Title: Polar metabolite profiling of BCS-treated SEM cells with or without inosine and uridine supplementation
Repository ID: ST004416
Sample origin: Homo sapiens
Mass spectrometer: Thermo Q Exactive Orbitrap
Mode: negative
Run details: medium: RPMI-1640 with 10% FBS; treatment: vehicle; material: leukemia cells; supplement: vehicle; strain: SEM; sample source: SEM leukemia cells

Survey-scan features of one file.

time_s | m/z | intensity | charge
385 | 275.997 | 1.7e5 | -
385 | 155.036 | 1.5e5 | -
385 | 129.060 | 1.4e5 | -
385 | 184.980 | 7.7e4 | -
386 | 265.056 | 1.5e6 | 1
386 | 305.051 | 1.0e6 | -
386 | 453.088 | 6.1e5 | 1
386 | 217.036 | 5.1e5 | -
386 | 406.992 | 4.2e5 | -
386 | 274.000 | 3.8e5 | -
386 | 129.016 | 2.4e5 | -
386 | 143.036 | 2.2e5 | -
386 | 535.111 | 2.0e5 | -
386 | 220.036 | 1.8e5 | -
386 | 191.092 | 1.8e5 | -
386 | 190.948 | 1.6e5 | -
386 | 538.085 | 1.5e5 | -
386 | 497.078 | 1.5e5 | -
386 | 186.088 | 1.5e5 | -
386 | 417.048 | 1.4e5 | -
386 | 679.019 | 1.4e5 | -
386 | 276.072 | 1.4e5 | -
386 | 286.062 | 1.3e5 | -
386 | 493.100 | 1.3e5 | -
386 | 279.036 | 1.3e5 | -
386 | 436.078 | 1.2e5 | -
386 | 333.019 | 1.1e5 | -
387 | 201.041 | 1.5e6 | 1
387 | 405.047 | 1.3e6 | -
387 | 523.074 | 1.0e6 | 1
387 | 476.085 | 1.0e6 | 1
387 | 375.074 | 8.1e5 | 1
387 | 71.014 | 7.1e5 | -
387 | 287.058 | 7.0e5 | -
387 | 422.062 | 6.8e5 | -
387 | 593.117 | 4.9e5 | 1
387 | 503.048 | 4.9e5 | -
387 | 151.982 | 3.9e5 | -
387 | 223.046 | 3.1e5 | -
387 | 297.883 | 2.8e5 | -
